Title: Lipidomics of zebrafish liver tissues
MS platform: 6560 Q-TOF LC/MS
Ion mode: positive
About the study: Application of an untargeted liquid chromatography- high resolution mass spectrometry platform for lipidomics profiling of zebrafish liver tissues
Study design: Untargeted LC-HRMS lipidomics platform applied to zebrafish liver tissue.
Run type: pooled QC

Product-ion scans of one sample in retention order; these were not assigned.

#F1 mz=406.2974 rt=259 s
#m/z (Th)	I
81.0203	89
89.0583	182
171.1389	57
178.1204	110
248.1579	141
266.1748	77
283.2624	58
325.2096	1000
346.9606	91
406.2929	340

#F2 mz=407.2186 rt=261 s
#m/z (Th)	I
81.0186	548
94.0256	158
136.0717	78
164.1050	85
221.1736	186
250.1775	390
266.1729	249
325.2116	1000
326.2156	118
362.3002	103

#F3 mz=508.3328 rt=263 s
#m/z (Th)	I
62.0578	119
191.1078	181
209.1185	1000
251.1653	433
281.1704	104
336.3253	243
341.0237	183
367.3199	241
424.1308	156
490.3299	145

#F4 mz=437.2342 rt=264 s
#m/z (Th)	I
128.9537	213
133.0840	568
142.9361	169
169.0843	113
237.1064	322
273.1382	122
396.1865	91
437.2305	1000

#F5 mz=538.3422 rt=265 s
#m/z (Th)	I
76.0750	116
209.1193	230
249.1470	250
281.1755	1000
282.1768	289
314.3394	92
371.1671	157
383.2138	65
431.2434	77
444.1903	90

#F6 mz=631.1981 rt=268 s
#m/z (Th)	I
73.0465	341
223.0643	244
266.9990	281
268.9988	292
281.0527	236
355.0691	579
356.0711	584
357.0682	1000
358.0662	987
371.0994	188

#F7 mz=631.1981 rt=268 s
#m/z (Th)	I
223.0627	424
224.0640	318
356.0703	413
357.0677	675
358.0688	526
371.0983	472
372.1001	563
373.1007	1000
374.1011	597
448.1139	199

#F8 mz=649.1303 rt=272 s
#m/z (Th)	I
185.1019	84
567.0951	92
640.4174	49
649.1260	1000

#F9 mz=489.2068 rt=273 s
#m/z (Th)	I
86.0686	56
96.0888	140
101.0599	143
165.0911	109
255.1203	50
314.2750	80
401.9838	146
453.2213	397
489.2041	1000

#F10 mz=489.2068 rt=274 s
#m/z (Th)	I
89.0584	74
111.0803	205
137.0562	304
195.1353	77
274.1121	112
372.9362	62
401.9927	73
453.2172	83
454.3657	99
489.2025	1000

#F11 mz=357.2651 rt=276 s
#m/z (Th)	I
141.1295	96
209.0943	22
213.1825	43
249.1479	113
251.0890	110
254.2496	56
357.2600	1000

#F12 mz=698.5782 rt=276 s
#m/z (Th)	I
311.2909	215
339.1416	217
420.3140	57
456.2311	32
508.3760	155
681.3357	33
694.7340	29
698.5715	1000

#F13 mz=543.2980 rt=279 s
#m/z (Th)	I
69.0715	79
97.0977	189
99.0806	119
135.0800	151
136.0876	102
255.1154	191
423.8564	80
461.1038	119
543.2949	1000

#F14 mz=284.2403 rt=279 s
#m/z (Th)	I
72.0454	95
97.0978	38
102.1205	28
109.0984	46
117.0546	106
157.0884	99
158.0935	40
171.1057	54
228.1740	85
284.2370	1000

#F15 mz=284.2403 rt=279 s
#m/z (Th)	I
197.0809	16
203.1792	34
211.0937	29
284.2379	1000

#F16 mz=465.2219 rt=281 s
#m/z (Th)	I
104.9924	448
186.9946	101
196.1378	238
301.2104	1000
307.2795	109
313.2675	146
347.2892	186
383.2178	276
386.2988	159
465.2174	119

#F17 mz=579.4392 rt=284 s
#m/z (Th)	I
76.0735	68
145.0856	93
301.2108	576
302.2181	149
347.1558	94
457.1623	125
474.9977	173
525.8839	61
563.0750	41
579.4332	1000

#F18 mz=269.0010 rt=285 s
#m/z (Th)	I
70.0674	152
81.0693	339
104.9925	1000
175.1500	63
183.1143	82
213.1596	111

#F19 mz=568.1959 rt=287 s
#m/z (Th)	I
147.0654	231
223.0644	512
237.0791	984
268.0007	125
281.0507	1000
341.0145	182
355.0685	907
356.0680	211
371.1010	171
415.0379	236

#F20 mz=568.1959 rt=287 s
#m/z (Th)	I
223.0643	266
237.0794	409
281.0502	1000
282.0513	140
297.0825	140
355.0697	589
356.0735	265
371.1008	694
372.1045	202
503.1073	331

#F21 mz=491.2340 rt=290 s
#m/z (Th)	I
73.0630	356
100.1131	399
105.0673	90
183.1051	68
274.0945	326
327.2264	1000
328.2330	340
329.9854	70

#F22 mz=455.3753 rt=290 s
#m/z (Th)	I
64.9773	55
163.0746	53
184.0746	61
191.1766	104
229.0836	23
255.2320	60
267.1171	21
333.3158	45
371.1592	24
455.3707	1000

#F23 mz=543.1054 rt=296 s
#m/z (Th)	I
91.0536	38
223.0653	44
224.0582	31
226.0627	50
227.0624	20
239.0848	17
257.2982	39
285.0377	46
399.2000	31
543.0991	1000

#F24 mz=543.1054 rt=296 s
#m/z (Th)	I
105.0681	29
209.0782	8
223.0608	15
224.0617	9
226.0669	23
284.0455	17
285.0468	13
395.2065	8
445.3988	6
543.0997	1000

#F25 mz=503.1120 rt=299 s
#m/z (Th)	I
147.0642	202
188.9704	86
207.0324	281
281.0513	1000
415.0278	127
426.1790	102
493.8492	107

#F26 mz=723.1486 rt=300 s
#m/z (Th)	I
252.9442	46
575.1021	87
690.4942	156
691.4875	148
723.1404	1000

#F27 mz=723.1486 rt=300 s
#m/z (Th)	I
353.2978	17
368.9438	113
575.0991	29
633.3321	21
659.5918	25
723.1381	1000

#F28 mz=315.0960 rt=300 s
#m/z (Th)	I
87.0435	1000
104.0683	953
129.0894	591
131.0841	732
173.0764	967
273.2588	445
296.3354	471

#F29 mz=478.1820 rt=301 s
#m/z (Th)	I
73.0461	217
207.0324	130
209.1174	132
221.0837	177
223.0629	355
266.9977	442
281.0498	1000
282.0497	81
355.0695	744
356.0698	77

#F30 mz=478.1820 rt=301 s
#m/z (Th)	I
209.1156	91
221.0826	182
223.0631	182
281.0516	457
282.0515	103
297.0818	398
355.0693	1000
356.0675	114
371.1002	738
372.0994	124

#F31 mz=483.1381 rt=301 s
#m/z (Th)	I
227.0836	200
283.1754	131
300.0820	32
327.1938	60
423.3193	68
483.1345	1000

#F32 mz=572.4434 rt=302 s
#m/z (Th)	I
85.0297	217
85.1025	427
137.0994	148
177.1098	212
208.1040	157
371.2286	217
415.2507	172
416.2564	141
555.4087	512
572.4368	1000

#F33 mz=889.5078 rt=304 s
#m/z (Th)	I
125.0562	56
505.2314	208
506.2333	58
506.8335	30
509.1599	39
781.5157	42
871.5904	44
887.2368	188
889.4960	1000

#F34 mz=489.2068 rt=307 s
#m/z (Th)	I
165.0901	441
179.1095	182
251.1259	167
262.0404	119
326.9621	237
415.0400	329
429.0859	178
429.1325	181
453.2191	1000
454.3202	170

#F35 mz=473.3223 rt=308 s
#m/z (Th)	I
124.0490	141
215.0683	97
308.9615	62
361.1929	350
417.2543	518
438.1895	100
457.0810	42
473.3224	1000

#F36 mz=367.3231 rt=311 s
#m/z (Th)	I
85.0633	86
155.1406	50
201.1126	54
350.2387	164
367.3188	1000

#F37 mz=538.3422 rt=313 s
#m/z (Th)	I
73.0640	257
147.0986	263
171.1379	198
209.1168	329
281.0480	316
281.1744	1000
282.0490	375
326.9676	268
382.2082	184
452.9424	171

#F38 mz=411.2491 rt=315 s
#m/z (Th)	I
104.9920	252
133.0879	31
246.9184	52
329.2439	1000
330.2441	75
411.2439	64

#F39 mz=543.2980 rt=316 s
#m/z (Th)	I
131.0833	110
133.0823	59
235.1324	61
259.1669	161
297.0532	37
339.9462	75
381.8581	63
439.2072	41
543.2927	1000

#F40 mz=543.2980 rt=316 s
#m/z (Th)	I
360.3027	64
525.8897	289
543.2941	1000

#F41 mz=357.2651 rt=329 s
#m/z (Th)	I
89.0588	52
190.0674	77
324.9854	101
357.2617	1000

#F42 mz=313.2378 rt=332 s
#m/z (Th)	I
123.0426	71
132.0986	62
231.1718	134
239.1224	133
296.3313	50
313.2350	1000

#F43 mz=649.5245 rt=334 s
#m/z (Th)	I
97.1001	134
107.0827	41
123.1131	60
183.0622	86
199.1473	55
209.0797	52
354.2718	56
529.8959	47
579.0908	31
649.5188	1000

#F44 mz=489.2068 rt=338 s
#m/z (Th)	I
67.0539	301
237.2178	102
255.1221	119
267.1184	437
277.1408	199
327.2568	108
341.0176	530
453.2225	884
454.2245	352
489.2004	1000

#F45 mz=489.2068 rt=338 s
#m/z (Th)	I
91.0596	68
321.1612	47
327.2468	88
328.2574	27
392.3444	44
407.2113	34
453.2239	102
472.2911	61
489.2012	1000

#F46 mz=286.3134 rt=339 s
#m/z (Th)	I
268.2948	137
286.3094	1000

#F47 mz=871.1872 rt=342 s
#m/z (Th)	I
267.2079	59
313.2709	43
355.0656	68
540.9610	95
589.5163	85
786.5106	103
871.1815	1000

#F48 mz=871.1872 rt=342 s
#m/z (Th)	I
222.0129	188
698.0627	51
713.1011	12
779.9487	36
871.1769	1000

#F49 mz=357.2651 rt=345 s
#m/z (Th)	I
146.1081	96
283.1141	60
357.2613	1000

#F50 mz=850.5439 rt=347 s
#m/z (Th)	I
281.0503	222
341.0182	253
355.0699	1000
356.0677	282
371.1007	729
429.0887	432
445.1191	274
667.4689	219
791.4600	267
850.5336	646

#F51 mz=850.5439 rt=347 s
#m/z (Th)	I
223.0623	90
355.0694	445
371.1013	572
372.1021	82
429.0876	201
445.1211	216
446.1198	137
503.1059	142
791.4617	85
850.5352	1000

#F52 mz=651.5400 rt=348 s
#m/z (Th)	I
265.1952	78
265.8756	88
271.3194	55
337.2740	53
367.2655	53
367.3187	41
521.3807	19
633.4782	23
651.5353	1000

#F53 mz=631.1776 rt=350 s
#m/z (Th)	I
68.0570	133
89.0609	60
100.1118	60
104.9985	128
268.9948	50
291.2027	72
356.0705	72
358.0672	128
434.0858	76
631.1686	1000

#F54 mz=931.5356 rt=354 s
#m/z (Th)	I
166.0587	36
286.9886	169
578.2471	19
653.5216	50
654.5439	84
726.5055	23
826.5225	45
931.5280	1000

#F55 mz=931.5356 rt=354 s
#m/z (Th)	I
286.9901	90
343.2177	36
646.5007	29
654.5447	51
655.5494	8
691.5317	36
895.5574	15
896.2200	35
897.2267	31
931.5275	1000

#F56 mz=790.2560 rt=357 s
#m/z (Th)	I
73.0466	311
184.0713	297
237.0790	400
281.0516	805
355.0691	1000
356.0688	292
371.1011	320
415.0370	285
429.0894	565
503.1060	267

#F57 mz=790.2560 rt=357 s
#m/z (Th)	I
281.0487	279
355.0684	484
371.1019	1000
429.0843	828
445.1200	281
503.1070	267
519.1373	160
731.4490	116
741.1915	262
790.2446	239

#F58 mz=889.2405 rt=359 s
#m/z (Th)	I
73.0456	58
147.0626	59
184.0739	1000
221.0839	169
281.0522	149
355.0706	185
429.0883	547
629.5500	127
830.5699	651
831.5698	693

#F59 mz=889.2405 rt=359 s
#m/z (Th)	I
184.0739	66
221.0824	240
281.0522	84
341.3013	64
355.0697	407
429.0868	248
430.0892	100
629.5471	215
830.5673	609
831.5717	1000

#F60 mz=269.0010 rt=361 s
#m/z (Th)	I
81.0703	155
85.0622	137
104.9918	1000
139.1096	30
250.9644	82
251.0076	103

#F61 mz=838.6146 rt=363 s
#m/z (Th)	I
79.0551	48
86.1041	42
184.0732	1000
653.5487	356
654.5488	99
697.5211	132
698.5162	45
778.5245	45
780.5540	933
781.5536	220

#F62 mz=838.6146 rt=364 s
#m/z (Th)	I
99.0795	14
133.0832	28
184.0744	78
387.2776	20
653.5475	111
654.6059	16
756.5555	14
780.5543	1000
781.5576	119
821.4840	16

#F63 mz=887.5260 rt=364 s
#m/z (Th)	I
184.0703	367
619.4642	74
622.4839	87
627.5362	76
746.4718	125
802.5350	1000
803.5395	147
805.5516	651
829.5529	118
830.5637	115

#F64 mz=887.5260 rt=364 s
#m/z (Th)	I
459.1903	56
627.5333	114
628.5348	73
743.4672	117
802.5356	1000
803.5344	136
803.7863	74
804.5467	418
805.5485	770
830.5681	51

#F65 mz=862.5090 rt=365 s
#m/z (Th)	I
355.0603	97
775.6561	83
780.5421	129
802.5273	66
803.5317	59
804.5540	256
810.5048	70
828.5606	96
843.2256	79
862.5076	1000

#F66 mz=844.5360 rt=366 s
#m/z (Th)	I
81.0684	111
86.0979	170
391.0203	58
599.0385	63
765.4362	99
784.4323	48
785.4568	74
786.4579	78
803.5395	94
844.5261	1000

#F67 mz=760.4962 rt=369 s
#m/z (Th)	I
164.0082	382
223.0629	154
355.0691	499
356.0705	153
371.1013	260
372.0997	123
429.0864	229
619.4687	513
717.4469	304
760.4870	1000

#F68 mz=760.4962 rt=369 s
#m/z (Th)	I
223.0657	44
355.0690	170
356.0723	52
371.1018	325
372.1015	44
429.0887	48
445.1219	51
619.4724	73
717.4451	52
760.4890	1000

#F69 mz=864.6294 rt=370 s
#m/z (Th)	I
184.0721	621
355.0689	76
429.0769	23
445.1197	31
493.8148	23
503.1030	27
605.5530	25
723.5312	33
806.5702	1000
807.5730	209

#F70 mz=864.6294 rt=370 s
#m/z (Th)	I
104.1042	23
184.0741	126
237.0735	17
355.0670	19
371.0992	84
446.1213	43
680.5696	19
723.5363	52
806.5681	1000
807.5714	104

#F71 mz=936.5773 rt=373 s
#m/z (Th)	I
671.4976	105
795.4879	100
804.5596	43
829.5539	72
854.5682	1000
855.0095	22
855.5635	150
936.5654	44

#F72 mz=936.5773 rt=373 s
#m/z (Th)	I
795.5012	42
854.5688	664
855.5662	100
855.8495	22
857.9042	27
936.5683	1000

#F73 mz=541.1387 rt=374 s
#m/z (Th)	I
148.0623	373
149.0625	394
281.0493	553
282.0508	434
283.0457	615
284.0498	1000
285.0473	490
330.9600	370
419.0263	621
420.0365	738

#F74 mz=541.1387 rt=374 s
#m/z (Th)	I
147.0679	309
149.0627	308
282.0492	457
284.0554	570
285.0535	286
286.0485	654
327.2019	628
328.2045	320
508.1021	1000
524.1342	505

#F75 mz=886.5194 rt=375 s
#m/z (Th)	I
184.0745	170
340.2961	102
645.4903	138
745.4758	53
769.4819	114
804.5538	464
828.5497	1000
829.1113	116
829.5553	440
837.5147	41

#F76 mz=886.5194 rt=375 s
#m/z (Th)	I
804.5485	175
805.5493	24
828.5495	287
829.5535	120
844.4802	73
886.5150	1000

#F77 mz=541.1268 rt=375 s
#m/z (Th)	I
147.0632	27
283.0524	28
284.0511	143
285.0506	84
345.0086	48
346.0188	33
419.0368	79
420.0359	48
508.1026	112
541.1201	1000

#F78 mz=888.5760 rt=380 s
#m/z (Th)	I
184.0727	54
193.0145	44
623.5016	101
747.4968	141
782.5532	46
806.5674	1000
807.5712	164
830.5668	165
831.5795	46
888.5674	81

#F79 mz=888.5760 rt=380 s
#m/z (Th)	I
537.3981	45
647.4968	108
665.9048	39
747.4935	32
771.4922	55
806.5635	1000
807.5766	62
830.5944	66
862.5594	42
888.5697	821

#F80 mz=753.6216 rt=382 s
#m/z (Th)	I
184.0732	442
185.0765	11
753.6149	1000

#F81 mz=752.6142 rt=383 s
#m/z (Th)	I
184.0730	1000
752.6077	351

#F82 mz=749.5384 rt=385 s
#m/z (Th)	I
82.0727	88
364.2607	718
365.2658	609
385.2734	501
386.2775	705
509.2883	127
607.5056	96
608.5078	299
609.5173	185
749.5308	1000

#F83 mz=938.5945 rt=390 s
#m/z (Th)	I
221.0860	52
237.0797	61
355.0774	84
371.0987	97
551.0176	78
673.5152	151
797.5085	163
856.5850	1000
857.5847	115
938.5864	155

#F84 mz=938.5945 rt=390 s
#m/z (Th)	I
371.1005	119
429.0869	185
445.1131	76
503.1078	84
714.0728	83
756.5427	97
797.5031	134
856.5828	700
857.5736	116
938.5840	1000

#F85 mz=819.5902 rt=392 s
#m/z (Th)	I
133.0998	104
184.0725	1000
185.0762	110
678.5547	747
679.5605	131
723.4922	112
761.5867	345
782.5667	979
783.5692	198
797.5063	205

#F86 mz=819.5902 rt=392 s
#m/z (Th)	I
146.9826	100
184.0718	287
678.5534	449
760.5817	84
761.5875	677
782.5639	1000
783.5662	540
797.5092	122
798.5079	81
819.5891	481

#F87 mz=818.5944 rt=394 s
#m/z (Th)	I
91.0545	52
104.1037	58
166.0631	47
184.0726	785
677.5514	1000
678.5530	230
760.5838	656
761.5934	145
782.5652	57
818.5923	114

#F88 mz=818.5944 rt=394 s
#m/z (Th)	I
184.0719	156
367.3200	52
566.0446	68
593.3569	60
677.5507	1000
677.7814	63
678.5530	135
685.4323	52
760.5844	924
761.5952	48

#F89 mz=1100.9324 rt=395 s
#m/z (Th)	I
537.3961	1000
538.3985	102
586.5156	359
587.5184	19
756.5485	19
787.5933	11

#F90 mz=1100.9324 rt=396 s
#m/z (Th)	I
537.3946	1000
537.9759	15
538.3962	135
585.4556	12
586.5161	382
587.5173	38
588.2216	15
756.5569	12
793.0566	15
1100.9174	46

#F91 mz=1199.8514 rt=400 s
#m/z (Th)	I
86.0955	41
537.3948	1000
538.3981	104
636.6669	42
639.4953	26
685.4379	129
686.4347	47
858.5930	32
1162.9532	53
1199.8375	209

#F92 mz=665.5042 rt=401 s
#m/z (Th)	I
314.2726	30
440.2076	36
496.2704	66
497.2709	78
552.3336	95
553.3347	205
554.3371	19
608.3921	62
609.3972	151
665.5077	1000

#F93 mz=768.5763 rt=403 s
#m/z (Th)	I
71.0858	208
86.0975	182
184.0736	262
341.3022	173
563.5410	172
627.5323	1000
628.5409	406
686.4412	157
709.5099	636
710.5226	168

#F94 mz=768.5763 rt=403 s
#m/z (Th)	I
241.1461	18
269.2241	36
361.2745	11
478.4295	19
563.5377	15
627.5349	219
686.4392	15
709.5141	111
720.3285	31
768.5861	1000

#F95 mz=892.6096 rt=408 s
#m/z (Th)	I
146.9817	20
228.1311	25
355.0675	32
430.0909	18
475.2877	19
641.0687	29
751.5209	55
810.5981	722
811.6055	169
892.6017	1000

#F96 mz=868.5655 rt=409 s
#m/z (Th)	I
146.9792	102
456.8648	67
627.5356	222
751.5217	154
784.5869	62
786.5862	146
810.5974	1000
811.4759	65
811.6049	127
868.5543	700

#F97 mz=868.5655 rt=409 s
#m/z (Th)	I
131.0668	42
642.4947	10
652.4368	14
810.5979	329
811.5938	13
818.5629	16
827.1422	18
843.5273	18
868.5579	1000

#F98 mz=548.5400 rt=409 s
#m/z (Th)	I
107.0491	1000
149.0598	872
163.1111	476
167.0704	616
205.1219	334
264.2697	856
419.3542	971
420.3565	206
475.4190	338
548.5439	874

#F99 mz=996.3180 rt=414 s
#m/z (Th)	I
266.9979	151
281.0489	426
295.1021	124
341.0175	128
355.0703	1000
356.0702	209
371.1015	840
429.0887	873
445.1198	474
503.1041	130

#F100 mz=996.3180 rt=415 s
#m/z (Th)	I
221.0863	81
223.0630	68
281.0504	157
341.0227	88
355.0696	193
356.0713	111
371.0999	1000
429.0888	276
445.1181	393
519.1400	84
